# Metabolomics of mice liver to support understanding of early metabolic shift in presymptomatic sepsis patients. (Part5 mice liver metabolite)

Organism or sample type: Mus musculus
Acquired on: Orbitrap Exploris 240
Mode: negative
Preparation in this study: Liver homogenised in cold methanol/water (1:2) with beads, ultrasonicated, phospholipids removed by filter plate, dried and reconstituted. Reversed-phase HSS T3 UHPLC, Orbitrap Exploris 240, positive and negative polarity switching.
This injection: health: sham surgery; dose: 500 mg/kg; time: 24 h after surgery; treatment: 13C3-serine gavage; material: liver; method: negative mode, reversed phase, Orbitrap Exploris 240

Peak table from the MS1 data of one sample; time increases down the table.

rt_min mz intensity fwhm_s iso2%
9.78 197.924 3.9e4 5 -
9.78 89.941 3.9e4 27 -
9.78 114.949 3.9e4 12 -
9.78 102.942 3.9e4 5 -
9.78 342.825 3.8e4 8 -
9.78 550.799 3.7e4 6 -
9.78 251.915 3.7e4 15 -
9.79 102.934 7.5e4 13 -
9.79 346.864 4.7e4 107 -
9.79 474.193 4.4e4 36 -
9.81 87.925 5.1e4 84 -
9.81 357.922 4.5e4 89 -
9.81 556.720 3.9e4 16 -
9.82 130.984 3.7e4 18 -
9.83 136.984 4.0e4 32 -
9.83 257.920 4.0e4 38 -
9.83 624.755 3.8e4 46 -
9.84 327.831 4.5e4 13 -
9.85 738.767 5.0e4 49 -
9.87 219.951 1.2e5 23 -
9.88 102.933 6.1e4 5 -
9.88 478.777 5.6e4 58 -
9.91 672.780 4.6e4 60 -
9.91 464.803 4.2e4 88 -
9.91 541.824 3.9e4 18 -
9.92 579.812 3.7e4 8 -
9.93 219.951 8.6e4 5 -
9.93 289.895 4.7e4 48 -
9.93 557.871 4.4e4 17 -
9.93 285.853 4.0e4 22 -
9.93 451.808 3.8e4 56 -
9.94 228.897 4.2e4 8 -
9.96 612.331 1.5e5 5 -
9.96 102.934 8.4e4 5 -
9.97 463.890 3.9e4 29 -
9.98 596.010 1.6e5 4 59
9.98 619.016 4.5e4 3 -
9.98 147.942 3.8e4 13 -
10.00 793.690 3.7e4 11 -
10.00 189.940 3.7e4 15 -
10.02 485.130 5.1e4 5 -
10.02 384.874 5.0e4 15 -
10.03 407.188 1.3e5 6 -
10.03 219.951 1.1e5 11 -
10.03 475.175 6.0e4 5 -
10.03 553.118 4.7e4 6 -
10.04 424.178 5.4e4 5 -
10.04 573.789 4.6e4 36 -
10.04 318.069 3.9e4 3 -
10.05 328.098 2.5e5 4 -
10.05 341.076 7.7e4 4 -
10.05 390.098 6.8e4 3 -
10.05 325.907 4.8e4 15 -
10.05 380.069 4.7e4 3 -
10.05 669.750 3.9e4 24 -
10.05 370.041 3.9e4 3 -
10.05 366.090 3.8e4 3 -
10.06 519.778 3.7e4 43 -
10.06 507.876 3.7e4 38 -
10.07 198.932 4.5e4 130 -
10.07 544.818 4.1e4 82 -
10.08 102.934 7.3e4 3 -
10.08 212.921 5.2e4 49 -
10.09 223.901 9.6e4 7 -
10.09 270.971 4.5e4 191 -
10.09 238.858 4.0e4 50 -
10.09 654.805 4.0e4 47 -
10.10 462.878 8.8e4 45 -
10.15 557.871 3.9e4 22 -
10.17 520.910 3.8e4 36 -
10.17 75.009 3.7e4 23 -
10.18 411.881 6.1e4 32 -
10.18 294.880 4.7e4 203 -
10.18 293.179 3.8e4 12 -
10.19 219.951 1.1e5 7 -
10.19 104.929 5.4e4 98 -
10.20 223.901 1.1e5 5 -
10.20 102.934 8.1e4 8 -
10.20 489.825 5.0e4 101 -
10.21 398.887 3.9e4 14 -
10.21 228.897 3.7e4 22 -
10.21 464.164 3.6e4 30 -
10.22 355.849 3.9e4 22 -
10.22 553.876 3.6e4 20 -
10.24 256.868 4.9e4 13 -
10.24 673.742 4.2e4 101 -
10.25 274.960 4.5e4 20 -
10.25 227.901 4.1e4 89 -
10.25 302.874 4.1e4 50 -
10.26 223.901 1.1e5 8 -
10.26 174.952 4.0e4 19 -
10.27 325.907 5.1e4 9 -
10.27 214.880 3.8e4 13 -
10.28 102.933 8.4e4 9 -
10.29 299.259 4.1e4 5 -
10.31 672.780 4.2e4 26 -
10.32 115.921 2.6e5 3 -
10.32 338.874 2.5e5 3 -
10.32 515.823 2.3e5 3 -
10.32 99.926 2.3e5 3 -
10.32 183.856 2.1e5 3 -
10.32 98.939 1.8e5 3 -
10.32 145.924 1.7e5 3 -
10.32 241.914 1.5e5 3 -
10.32 134.895 1.5e5 3 -
10.32 121.904 1.0e5 4 -
10.32 406.862 9.0e4 4 -
10.32 142.929 7.5e4 4 -
10.32 350.858 7.2e4 3 -
10.32 418.846 6.1e4 5 -
10.32 136.892 5.4e4 7 -
10.32 550.799 4.9e4 4 -
10.32 114.949 4.4e4 8 -
10.32 678.796 4.0e4 15 -
10.33 102.934 7.4e4 7 -
10.33 231.871 4.5e4 55 -
10.33 367.877 3.7e4 10 -
10.35 165.844 5.1e4 129 -
10.36 102.957 3.6e4 6 -
10.37 101.981 4.1e4 67 -
10.39 233.890 4.4e4 37 -
10.39 256.867 4.2e4 44 -
10.39 793.691 3.7e4 19 -
10.39 276.896 3.7e4 15 -
10.40 318.798 4.5e4 75 -
10.41 223.901 1.1e5 10 -
10.42 191.932 4.6e4 39 -
10.43 171.947 4.4e4 17 -
10.43 141.936 3.9e4 37 -
10.43 86.947 3.7e4 8 -
10.46 425.258 2.2e5 5 -
10.46 417.849 3.9e4 44 -
10.46 756.740 3.7e4 32 -
10.48 102.934 7.3e4 5 -
10.48 654.806 4.0e4 12 -
10.48 308.863 3.7e4 5 -
10.49 327.906 4.6e4 11 -
10.50 390.873 4.9e4 85 -
10.50 324.908 3.9e4 20 -
10.52 518.832 4.2e4 19 -
10.53 426.829 3.7e4 61 -
10.54 223.901 1.1e5 8 -
10.54 257.920 3.8e4 34 -
10.56 541.824 4.0e4 7 -
10.58 437.814 4.1e4 9 -
10.59 469.284 1.5e5 5 -
10.62 145.924 2.1e5 3 -
10.62 183.856 1.4e5 3 -
10.62 132.923 1.0e5 7 -
10.62 174.926 7.8e4 7 -
10.62 271.874 4.1e4 132 -
10.63 285.853 4.1e4 65 -
10.65 299.825 4.0e4 5 -
10.68 98.939 2.7e5 3 -
10.68 134.895 2.1e5 3 -
10.68 130.936 2.0e5 3 -
10.68 212.911 1.9e5 3 -
10.68 163.897 1.6e5 3 -
10.68 102.933 1.6e5 5 -
10.68 183.856 1.6e5 3 -
10.68 223.901 1.5e5 9 -
10.68 219.951 1.4e5 34 -
10.68 83.931 1.3e5 7 -
10.68 241.914 1.2e5 4 -
10.68 127.942 9.0e4 6 -
10.68 550.800 5.1e4 13 -
10.68 292.883 4.7e4 23 -
10.68 251.938 4.3e4 56 -
10.68 174.952 4.0e4 41 -
10.68 202.929 3.7e4 29 -
10.70 513.311 9.1e4 5 -
10.72 102.933 6.4e4 7 -
10.72 186.934 4.4e4 30 -
10.74 199.887 4.6e4 22 -
10.75 219.951 1.2e5 11 -
10.75 175.962 6.4e4 12 -
10.75 146.884 3.7e4 35 -
10.76 384.874 4.1e4 23 -
10.78 223.901 1.2e5 6 -
10.78 158.939 5.3e4 26 -
10.79 321.211 8.8e4 5 -
10.79 176.949 4.2e4 167 -
10.79 216.871 3.7e4 3 -
10.80 102.934 7.1e4 6 -
10.80 178.904 4.1e4 24 -
10.80 308.864 4.1e4 40 -
10.80 624.707 4.1e4 24 -
10.80 224.909 3.7e4 27 -
10.82 557.337 6.9e4 4 -
10.82 541.824 4.1e4 13 -
10.82 517.779 3.9e4 15 -
10.85 172.894 5.7e4 75 -
10.85 327.831 4.8e4 8 -
10.90 318.798 3.7e4 49 -
10.92 133.907 1.8e5 150 -
10.92 598.854 4.3e4 87 -
10.92 601.363 4.2e4 5 -
10.92 594.838 3.8e4 24 -
10.92 156.895 3.8e4 28 -
10.93 604.792 5.0e4 78 -
10.93 654.806 4.7e4 133 -
10.93 262.858 3.9e4 32 -
10.94 480.811 5.3e4 125 -
10.94 188.888 4.8e4 97 -
10.94 288.936 4.5e4 78 -
10.95 223.901 1.3e5 16 -
10.95 190.934 8.6e4 188 -
10.95 102.934 8.5e4 6 -
10.95 417.849 3.8e4 14 -
10.96 346.864 4.3e4 48 -
10.97 166.994 4.1e4 9 -
10.98 219.951 1.1e5 9 -
10.98 218.952 4.0e4 28 -
10.98 357.922 3.8e4 41 -
10.99 349.903 4.2e4 55 -
11.03 260.917 4.6e4 72 -
11.03 582.881 4.5e4 49 -
11.03 271.228 4.0e4 3 -
11.04 216.883 7.7e4 28 -
11.05 462.878 7.1e4 28 -
11.05 209.919 3.8e4 5 -
11.11 223.951 5.1e4 48 -
11.11 251.915 3.8e4 10 -
11.13 99.926 2.0e5 4 -
11.13 98.939 1.7e5 3 -
11.13 200.859 1.5e5 3 -
11.13 134.895 1.4e5 3 -
11.13 83.931 6.8e4 5 -
11.13 136.892 5.6e4 4 -
11.14 223.901 1.1e5 8 -
11.14 149.004 4.4e4 31 -
11.14 690.749 3.9e4 29 -
11.15 146.884 5.0e4 15 -
11.15 673.742 4.1e4 6 -
11.15 365.884 3.9e4 11 -
11.15 507.876 3.8e4 17 -
11.15 407.879 3.6e4 11 -
11.17 274.960 3.8e4 44 -
11.17 199.887 3.8e4 5 -
11.19 250.884 4.5e4 51 -
11.19 464.803 3.9e4 27 -
11.19 184.890 3.7e4 39 -
11.20 624.755 4.5e4 80 -
11.20 256.921 4.0e4 13 -
11.21 209.923 8.5e4 45 -
11.21 203.074 3.9e4 19 -
11.21 372.901 3.8e4 23 -
11.21 147.939 3.8e4 41 -
11.25 538.826 4.1e4 12 -
11.25 266.896 3.7e4 53 -
11.26 223.901 1.2e5 5 -
11.27 171.947 6.0e4 16 -
11.27 312.837 4.0e4 3 -
11.27 285.853 4.0e4 12 -
11.28 219.951 1.3e5 24 -
11.28 342.854 4.6e4 128 -
11.28 309.857 4.6e4 86 -
11.28 556.720 4.3e4 72 -
11.28 657.717 3.6e4 17 -
11.29 191.932 5.0e4 41 -
11.29 231.871 4.6e4 16 -
11.29 250.884 4.2e4 13 -
11.29 669.749 3.7e4 5 -
11.30 102.934 7.9e4 14 -
11.30 384.874 4.0e4 22 -
11.31 166.994 3.7e4 9 -
11.32 248.922 3.7e4 20 -
11.32 518.831 3.7e4 31 -
11.33 274.960 3.8e4 12 -
11.36 223.901 1.1e5 5 -
11.36 672.780 4.0e4 131 -
11.37 319.890 3.8e4 11 -
11.39 204.018 5.0e4 203 -
11.40 297.925 5.8e4 61 -
11.40 227.901 4.2e4 143 -
11.40 130.984 3.9e4 25 -
11.41 256.867 3.9e4 22 -
11.41 251.914 3.8e4 5 -
11.44 133.907 1.8e5 18 -
11.44 102.934 8.2e4 11 -
11.44 358.841 4.7e4 58 -
11.44 147.942 4.3e4 27 -
11.44 292.883 3.8e4 15 -
11.46 372.901 4.3e4 32 -
11.46 544.819 4.3e4 15 -
11.46 305.870 4.1e4 133 -
11.47 224.908 4.2e4 35 -
11.48 172.894 4.0e4 27 -
11.48 488.779 3.8e4 5 -
11.49 455.787 3.9e4 13 -
11.49 522.777 3.9e4 5 -
11.49 451.808 3.7e4 78 -
11.50 188.888 3.9e4 43 -
11.50 463.890 3.6e4 21 -
11.52 219.951 1.0e5 5 -
11.53 233.890 5.4e4 14 -
11.54 474.193 4.8e4 68 -
11.55 657.717 3.9e4 21 -
11.57 462.878 7.4e4 7 -
11.57 159.887 3.7e4 27 -
11.58 149.004 5.0e4 11 -
11.59 271.228 4.7e4 6 -
11.60 223.901 1.3e5 26 -
11.61 102.934 7.7e4 9 -
11.61 175.962 6.5e4 22 -
11.61 199.851 3.7e4 5 -
11.64 186.934 3.7e4 30 -
11.64 162.934 3.7e4 26 -
11.65 219.951 1.2e5 13 -
11.65 102.934 7.7e4 5 -
11.65 158.939 4.1e4 49 -
11.65 582.881 3.8e4 10 -
11.66 224.909 4.4e4 25 -
11.66 184.890 3.9e4 29 -
11.68 339.233 4.5e4 5 -
11.68 793.691 4.0e4 27 -
11.68 325.907 3.8e4 59 -
11.74 187.889 4.4e4 94 -
11.75 670.029 6.4e4 4 -
11.76 680.058 9.2e4 5 35
11.77 266.896 4.0e4 34 -
11.78 257.920 4.3e4 72 -
11.78 464.803 3.7e4 18 -
11.80 556.720 3.8e4 7 -
11.81 223.901 1.1e5 5 -
11.81 579.814 4.6e4 16 -
11.82 302.874 4.2e4 66 -
11.83 462.878 7.0e4 16 -
11.84 417.849 3.7e4 12 -
11.85 343.893 4.0e4 25 -
11.85 142.929 3.8e4 13 -
11.86 147.939 3.9e4 45 -
11.87 610.810 4.9e4 22 -
11.87 172.894 4.7e4 45 -
11.89 530.792 4.3e4 5 -
11.89 181.907 3.9e4 11 -
11.90 223.901 1.1e5 5 -
11.93 251.915 3.9e4 18 -
11.95 102.934 7.4e4 5 -
11.96 219.951 1.3e5 32 -
11.96 384.874 4.1e4 13 -
11.96 407.879 4.1e4 9 -
11.96 654.721 4.0e4 13 -
11.97 309.857 4.1e4 56 -
11.98 285.853 3.7e4 31 -
11.98 186.934 3.6e4 26 -
12.00 155.897 4.1e4 30 -
12.00 75.009 4.0e4 9 -
12.01 171.947 4.7e4 57 -
12.01 165.894 4.3e4 7 -
12.01 259.872 3.7e4 13 -
12.04 102.933 8.6e4 3 -
12.04 342.854 4.2e4 46 -
12.04 101.981 3.9e4 6 -
12.04 748.724 3.8e4 7 -
12.05 191.932 5.8e4 10 -
12.05 356.130 4.2e4 4 -
12.05 624.755 4.0e4 24 -
12.07 357.922 4.1e4 41 -
12.08 318.798 3.9e4 23 -
12.10 611.718 4.4e4 41 -
12.10 141.936 4.1e4 6 -
12.11 515.823 9.4e4 4 -
12.11 500.784 9.2e4 3 -
12.11 158.939 6.4e4 8 -
12.11 212.921 6.1e4 58 -
12.11 325.906 4.3e4 5 -
12.11 228.897 4.1e4 7 -
12.11 418.846 4.0e4 20 -
12.12 414.851 3.9e4 36 -
12.14 474.781 4.0e4 179 -
12.15 102.934 9.3e4 13 -
12.17 365.884 3.9e4 32 -
12.17 306.859 3.8e4 5 -
12.27 324.908 3.9e4 7 -
12.27 544.818 3.8e4 7 -
12.28 312.837 5.0e4 12 -
12.28 178.961 4.1e4 4 -
12.28 174.952 3.9e4 26 -
12.29 515.823 2.4e5 3 -
12.29 338.874 1.4e5 3 -
12.29 527.807 1.2e5 3 -
12.29 561.865 5.0e4 3 -
12.29 235.827 4.4e4 7 -
12.29 202.929 3.7e4 6 -
12.30 102.934 7.5e4 4 -
12.30 673.742 5.1e4 8 -
12.30 579.813 3.7e4 19 -
12.31 199.887 4.4e4 28 -
12.32 793.690 3.6e4 15 -
12.33 219.950 9.5e4 5 -
12.33 204.974 3.8e4 22 -
12.34 260.917 4.2e4 112 -
12.36 339.807 7.1e4 7 -
12.39 754.740 4.8e4 20 -
12.39 327.906 3.8e4 10 -
12.41 464.164 8.1e4 9 -
12.41 557.871 5.3e4 140 -
12.41 454.135 5.2e4 7 -
12.41 464.802 4.2e4 7 -
